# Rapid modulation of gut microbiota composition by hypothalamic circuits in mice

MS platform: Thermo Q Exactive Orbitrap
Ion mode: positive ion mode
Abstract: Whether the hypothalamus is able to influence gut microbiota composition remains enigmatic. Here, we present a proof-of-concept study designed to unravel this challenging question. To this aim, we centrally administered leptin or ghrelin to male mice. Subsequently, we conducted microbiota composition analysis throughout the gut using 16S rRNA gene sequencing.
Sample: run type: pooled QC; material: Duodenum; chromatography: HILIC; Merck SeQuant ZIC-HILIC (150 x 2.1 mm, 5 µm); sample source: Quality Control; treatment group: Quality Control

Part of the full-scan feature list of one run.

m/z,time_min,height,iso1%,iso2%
327.2015,1.03,6.0e4,-,-
409.3139,1.03,5.3e4,-,-
172.1331,1.03,5.1e4,-,-
400.3209,1.03,4.4e4,-,-
60.0811,1.09,3.1e5,-,-
208.1332,1.09,2.4e5,-,-
114.0914,1.09,2.2e5,-,-
181.1335,1.09,1.3e5,-,-
284.1853,1.09,9.5e4,-,-
216.1958,1.09,5.6e4,-,-
136.0757,1.09,4.5e4,-,-
136.1121,1.14,3.4e5,-,-
201.1233,1.14,2.1e5,-,-
215.1389,1.14,2.0e5,-,-
192.1383,1.14,1.6e5,-,-
130.0611,1.20,1.5e5,-,-
192.1747,1.20,5.7e4,-,-
206.1902,1.20,3.7e4,-,-
170.0963,1.20,3.7e4,-,-
88.0393,1.25,1.1e6,-,-
516.2988,1.25,4.6e5,28,-
71.0605,1.25,3.4e5,-,-
62.0603,1.25,3.0e5,-,-
123.0853,1.25,3.0e5,14,-
146.0963,1.25,2.9e5,-,-
174.1277,1.25,2.7e5,19,-
480.2777,1.25,1.4e5,32,-
108.0808,1.25,8.8e4,-,-
112.0870,1.25,7.9e4,-,-
214.1437,1.25,7.4e4,-,-
166.1226,1.25,6.1e4,-,-
150.1277,1.25,5.1e4,-,-
154.1226,1.25,5.1e4,-,-
178.1590,1.25,3.9e4,-,-
280.2633,1.25,3.3e4,-,-
210.1123,1.31,1.0e6,-,-
158.0964,1.31,5.5e5,-,-
60.0811,1.31,3.6e5,-,-
228.1592,1.31,2.2e5,-,-
196.1330,1.31,2.2e5,-,-
180.1017,1.31,1.8e5,-,-
227.1387,1.31,1.3e5,-,-
123.0914,1.31,1.1e5,-,-
144.0807,1.31,8.6e4,-,-
164.1070,1.31,6.3e4,-,-
148.1120,1.31,4.2e4,-,-
420.3312,1.31,2.9e4,-,-
242.1384,1.37,8.2e5,-,-
256.1541,1.37,2.6e5,-,-
268.1540,1.37,2.1e5,-,-
230.1385,1.37,2.0e5,-,-
174.1124,1.37,1.7e5,-,-
358.2330,1.37,1.5e5,-,-
212.1643,1.37,1.4e5,-,-
196.0967,1.37,1.1e5,-,-
117.1022,1.37,4.6e4,-,-
202.1437,1.37,4.3e4,-,-
81.0482,1.37,4.0e4,-,-
181.0971,1.37,3.4e4,-,-
138.0661,1.37,3.2e4,-,-
77.0912,1.37,2.7e4,-,-
216.1228,1.42,1.0e6,-,-
137.0458,1.42,8.8e5,-,-
104.0706,1.42,8.0e5,-,-
105.0423,1.42,5.2e5,-,-
64.0160,1.42,5.0e5,-,-
94.0525,1.42,4.0e5,10,-
186.1124,1.42,3.9e5,-,-
67.0418,1.42,3.1e5,-,-
79.9898,1.42,2.6e5,-,-
563.2644,1.42,2.3e5,-,-
173.0782,1.42,2.0e5,-,-
114.0701,1.42,5.8e4,-,-
152.0585,1.42,4.5e4,-,-
238.1435,1.47,1.1e6,-,-
168.1229,1.47,1.0e6,-,-
424.3051,1.47,9.2e5,-,-
245.1493,1.47,8.9e5,-,-
98.0600,1.47,3.3e5,-,-
258.1698,1.47,3.0e5,-,-
270.1697,1.47,2.8e5,-,-
212.1280,1.47,2.7e5,-,-
160.0968,1.47,2.6e5,-,-
214.1072,1.47,1.7e5,-,-
360.1944,1.47,1.6e5,-,-
369.3510,1.47,9.0e4,-,-
203.1389,1.47,8.8e4,-,-
158.0811,1.47,7.6e4,-,-
182.0811,1.47,6.5e4,-,-
279.1360,1.53,9.3e5,-,-
149.0743,1.53,6.7e5,-,-
300.2013,1.53,5.1e5,-,-
80.0494,1.53,3.7e5,-,-
342.2382,1.53,3.0e5,-,-
372.2924,1.53,2.3e5,-,-
243.1701,1.53,1.7e5,-,-
146.0812,1.53,1.4e5,-,-
89.0708,1.53,1.3e5,-,-
115.0502,1.53,8.6e4,-,-
200.1280,1.53,5.2e4,-,-
344.2274,1.58,6.7e5,14,-
328.2226,1.58,3.3e5,-,-
132.0656,1.58,2.5e5,-,-
207.0599,1.58,2.3e5,-,-
83.0403,1.58,2.1e5,-,-
362.1738,1.58,2.0e5,-,-
240.1439,1.58,1.9e5,-,-
325.2118,1.58,1.7e5,-,-
82.0527,1.58,8.3e4,-,-
502.4978,1.58,7.4e4,-,-
169.0971,1.58,6.5e4,-,-
204.1231,1.58,4.8e4,-,-
160.1331,1.58,3.5e4,-,-
152.1070,1.64,9.9e5,-,-
170.1175,1.64,9.2e5,-,-
250.1591,1.64,7.4e5,-,-
388.2537,1.64,4.3e5,19,-
385.2441,1.64,3.8e5,-,-
302.1707,1.64,2.8e5,-,-
208.0638,1.64,2.7e5,-,-
401.1850,1.64,1.3e5,-,-
802.6768,1.64,1.1e5,-,-
340.0845,1.69,9.2e5,-,-
357.1111,1.69,6.8e5,-,-
404.2275,1.69,3.5e5,-,-
427.2912,1.69,2.0e5,-,-
83.0810,1.69,1.7e5,-,-
198.1124,1.75,3.9e5,-,-
484.3630,1.75,2.2e5,35,-
227.1752,1.75,2.1e5,-,-
417.2158,1.75,2.0e5,-,-
187.1077,1.75,1.8e5,-,-
256.1023,1.75,1.4e5,-,-
348.1580,1.75,9.8e4,-,-
373.2216,1.75,9.6e4,-,-
202.0896,1.75,8.3e4,-,-
172.1331,1.75,5.2e4,-,-
150.1277,1.75,3.1e4,-,-
261.1442,1.80,6.3e5,-,-
346.1967,1.80,6.0e5,-,-
376.1532,1.80,5.3e5,-,-
108.0682,1.80,5.3e5,-,-
432.2799,1.80,3.5e5,21,-
290.1418,1.80,8.7e4,-,-
328.1862,1.80,6.9e4,-,-
515.2864,1.80,4.7e4,-,-
225.1233,1.80,3.9e4,-,-
189.0805,1.80,3.2e4,-,-
135.0791,1.80,2.9e4,-,-
125.0760,1.80,2.4e4,-,-
95.0852,1.80,2.3e4,-,-
177.0658,1.86,1.0e6,-,-
154.0691,1.86,6.7e5,-,-
154.0498,1.86,3.3e5,-,-
272.1312,1.86,7.0e4,-,-
190.0896,1.91,8.3e5,9,-
373.2077,1.91,8.0e5,-,-
88.0757,1.91,5.5e5,-,-
330.2019,1.91,4.5e5,-,-
277.1215,1.91,3.9e5,-,-
176.0375,1.91,3.6e5,-,-
208.1123,1.91,3.5e5,-,-
194.0967,1.91,3.5e5,-,-
403.2006,1.91,3.4e5,-,-
130.0612,1.91,2.9e5,-,-
114.0550,1.91,2.7e5,-,-
218.1209,1.91,1.9e5,-,-
501.3358,1.91,1.5e5,-,-
295.0778,1.91,1.4e5,-,-
166.1226,1.91,1.3e5,-,-
316.1865,1.91,1.2e5,-,-
188.1038,1.91,1.1e5,-,-
148.0426,1.91,1.1e5,-,-
199.1076,1.91,9.5e4,-,-
154.0619,1.91,8.9e4,-,-
138.0549,1.91,8.5e4,-,-
230.1022,1.91,8.5e4,-,-
185.0920,1.91,7.3e4,-,-
390.1683,1.91,7.2e4,-,-
444.2223,1.91,6.8e4,-,-
114.0702,1.91,6.7e4,-,-
415.2546,1.91,6.7e4,-,-
127.0502,1.91,6.2e4,-,-
229.1181,1.91,5.7e4,-,-
151.0866,1.91,5.3e4,-,-
484.3109,1.91,5.2e4,-,-
199.1805,1.91,4.2e4,-,-
141.0658,1.91,4.1e4,-,-
406.2944,1.91,3.8e4,-,-
242.1497,1.91,3.6e4,-,-
208.0638,1.96,8.3e5,-,-
300.1914,1.96,4.6e5,-,-
212.0708,1.96,3.2e5,-,-
314.2071,1.96,2.3e5,-,-
286.1758,1.96,1.6e5,-,-
476.3063,1.96,1.5e5,-,-
399.2598,1.96,1.5e5,-,-
259.1650,1.96,1.1e5,-,-
177.1637,1.96,8.4e4,-,-
195.1743,1.96,7.8e4,-,-
96.0443,1.96,6.9e4,-,-
75.0553,1.96,3.1e4,-,-
137.0651,1.96,2.7e4,-,-
170.0922,1.96,2.5e4,-,-
182.0924,1.96,2.3e4,-,-
429.2704,2.02,5.0e5,-,-
417.2339,2.02,1.6e5,-,-
173.1284,2.02,1.1e5,-,-
344.2175,2.02,9.1e4,-,-
148.1120,2.02,6.0e4,-,-
177.1022,2.02,3.2e4,-,-
200.1282,2.02,2.8e4,-,-
844.6867,2.07,8.0e5,54,19
497.3582,2.07,4.8e5,-,-
123.0854,2.07,4.0e5,-,-
190.1073,2.07,3.3e5,-,-
425.2391,2.07,3.2e5,-,-
188.0739,2.07,3.1e5,-,-
480.3318,2.07,2.5e5,-,-
334.1426,2.07,2.4e5,-,-
472.2222,2.07,1.7e5,-,-
332.1634,2.07,1.5e5,-,-
192.0810,2.07,1.5e5,-,-
172.0967,2.07,1.4e5,-,-
155.1178,2.07,1.3e5,-,-
213.1232,2.07,1.1e5,-,-
185.1284,2.07,1.1e5,-,-
170.0811,2.07,1.1e5,-,-
168.1018,2.07,9.3e4,-,-
832.6864,2.07,7.0e4,-,-
293.1492,2.07,6.0e4,-,-
230.2114,2.07,2.4e4,-,-
534.2588,2.13,8.0e5,-,-
669.4140,2.13,4.5e5,42,-
444.2449,2.13,4.1e5,-,-
408.2927,2.13,3.3e5,-,-
884.5433,2.13,2.9e5,66,-
183.1127,2.13,2.4e5,-,-
164.0738,2.13,1.7e5,-,-
818.6707,2.13,1.7e5,56,-
342.2018,2.13,1.1e5,-,-
540.4257,2.13,7.9e4,-,-
84.0662,2.13,5.7e4,-,-
159.1127,2.13,5.1e4,-,-
330.2786,2.13,3.7e4,-,-
651.3922,2.13,3.0e4,-,-
139.1117,2.18,3.9e5,-,-
274.1394,2.24,8.8e5,-,-
474.2377,2.24,5.5e5,-,-
176.0739,2.24,5.4e5,8,-
597.3060,2.24,1.3e5,30,-
389.1849,2.24,9.7e4,-,-
121.1012,2.24,3.5e4,-,-
137.0458,2.29,6.1e5,-,-
456.2812,2.29,4.8e5,-,-
180.0810,2.29,2.2e5,-,-
332.1811,2.29,2.2e5,-,-
141.1022,2.29,2.0e5,-,-
250.0932,2.29,2.0e5,-,-
320.1271,2.29,1.9e5,-,-
286.1758,2.29,1.7e5,-,-
226.1184,2.29,1.2e5,-,-
329.1524,2.29,8.5e4,-,-
264.1080,2.29,7.8e4,-,-
204.0867,2.29,5.3e4,-,-
86.0235,2.29,5.1e4,-,-
81.0252,2.29,5.0e4,-,-
182.9851,2.29,5.0e4,-,-
69.0448,2.29,3.1e4,-,-
161.1073,2.29,2.8e4,-,-
152.1182,2.29,2.7e4,-,-
154.0975,2.29,2.7e4,-,-
385.2733,2.29,2.4e4,-,-
118.0651,2.29,2.3e4,-,-
836.5430,2.35,3.8e5,44,-
217.1182,2.35,3.3e5,-,-
413.2754,2.35,2.0e5,-,-
357.2128,2.35,1.0e5,-,-
496.3119,2.35,9.8e4,-,-
202.1074,2.35,9.5e4,-,-
261.1442,2.35,8.9e4,-,-
427.2547,2.35,8.6e4,-,-
251.1057,2.35,4.4e4,-,-
448.2536,2.35,3.8e4,-,-
369.3510,2.35,2.8e4,-,-
228.1342,2.35,2.0e4,-,-
248.1140,2.40,1.4e5,-,-
234.0793,2.40,9.0e4,-,-
392.1911,2.40,5.3e4,-,-
95.0633,2.40,5.0e4,-,-
812.5418,2.40,3.7e4,-,-
359.1921,2.46,2.6e5,-,-
180.0879,2.46,1.9e5,-,-
210.1488,2.46,1.5e5,-,-
161.0921,2.46,1.3e5,-,-
480.2777,2.46,1.3e5,19,-
142.1226,2.46,1.1e5,-,-
258.1445,2.46,7.1e4,-,-
557.3617,2.46,5.1e4,-,-
564.3587,2.46,4.5e4,-,-
123.0854,2.51,1.0e6,-,-
362.2030,2.51,5.6e5,-,-
256.1289,2.51,1.5e5,-,-
223.1692,2.51,5.4e4,-,-
450.2695,2.51,3.3e4,-,-
182.1387,2.51,2.7e4,-,-
544.3130,2.51,2.7e4,-,-
529.2941,2.57,4.7e5,40,-
147.0764,2.57,1.9e5,-,-
788.5439,2.57,1.5e5,54,-
118.0685,2.57,1.2e5,-,-
277.0851,2.57,9.9e4,-,-
790.5581,2.57,9.2e4,-,-
434.2386,2.57,9.2e4,-,-
133.0760,2.57,8.6e4,-,-
61.0844,2.57,2.2e4,-,-
137.0651,2.57,2.0e4,-,-
403.2183,2.62,4.0e5,-,-
292.1210,2.62,2.2e5,-,-
146.0270,2.62,2.2e5,-,-
226.1435,2.62,1.9e5,-,-
207.0571,2.62,1.8e5,-,-
276.1009,2.62,1.5e5,-,-
150.0341,2.62,1.2e5,-,-
371.2285,2.62,9.4e4,-,-
212.1644,2.62,9.1e4,-,-
303.1549,2.62,6.8e4,-,-
114.0704,2.62,4.3e4,-,-
318.1655,2.62,3.3e4,-,-
210.1124,2.62,3.3e4,-,-
520.2702,2.62,3.0e4,-,-
160.1331,2.62,2.8e4,-,-
173.0849,2.68,1.1e6,6,-
189.0869,2.68,2.2e5,-,-
513.2986,2.68,1.6e5,29,-
150.0774,2.68,9.8e4,-,-
114.0550,2.68,6.8e4,-,-
292.0483,2.68,3.1e4,-,-
442.2657,2.68,2.4e4,-,-
466.3159,2.73,1.2e6,31,-
498.2882,2.73,1.1e6,31,-
67.0418,2.73,3.0e5,-,-
162.1276,2.73,1.3e5,-,-
438.2695,2.73,9.3e4,-,-
430.2946,2.73,8.9e4,-,-
718.5378,2.73,7.7e4,-,-
628.4049,2.73,5.6e4,-,-
746.5685,2.73,5.5e4,-,-
327.1661,2.73,3.4e4,-,-
340.2590,2.73,3.3e4,-,-
494.2570,2.73,2.8e4,-,-
355.3396,2.73,2.4e4,-,-
135.0790,2.73,2.3e4,-,-
130.0499,2.78,4.4e5,-,-
416.2134,2.78,3.4e5,24,-
433.2402,2.78,1.4e5,-,-
498.3242,2.78,1.3e5,-,-
245.0951,2.78,9.0e4,-,-
152.0541,2.78,8.3e4,-,-
510.3280,2.78,7.4e4,-,-
316.1863,2.78,6.4e4,-,-
171.0764,2.78,5.3e4,-,-
181.0970,2.78,4.1e4,-,-
388.2073,2.78,3.1e4,-,-
241.1179,2.78,2.9e4,-,-
184.0603,2.84,3.7e5,-,-
228.0864,2.84,2.6e5,-,-
294.2060,2.84,2.4e5,-,-
233.0969,2.84,2.2e5,-,-
201.1233,2.84,2.1e5,-,-
627.3675,2.84,7.7e4,-,-
189.1233,2.84,7.4e4,-,-
212.0914,2.84,5.2e4,-,-
308.2214,2.84,3.3e4,-,-
179.1178,2.84,2.8e4,-,-
346.1968,2.84,2.4e4,-,-
482.2932,2.89,6.6e5,32,-
330.2019,2.89,4.9e5,-,-
290.1165,2.89,4.4e5,-,-
325.2118,2.89,3.8e5,-,-
145.0317,2.89,3.5e5,-,-
163.0578,2.89,3.3e5,-,-
67.0418,2.89,3.1e5,-,-
661.3548,2.89,2.4e5,-,-
229.1181,2.89,2.0e5,-,-
165.0621,2.89,1.8e5,-,-
327.1006,2.89,1.7e5,-,-
165.0574,2.89,1.4e5,-,-
114.0372,2.89,1.3e5,-,-
122.0270,2.89,7.8e4,-,-
228.1229,2.89,6.5e4,-,-
175.1075,2.89,6.3e4,-,-
164.1070,2.89,4.2e4,-,-
73.0842,2.89,3.9e4,-,-
150.1277,2.89,3.0e4,-,-
211.1076,2.89,2.1e4,-,-
137.0458,2.95,6.2e5,-,-
675.3338,2.95,3.2e5,31,-
60.0810,2.95,3.1e5,-,-
81.0471,2.95,1.2e5,-,-
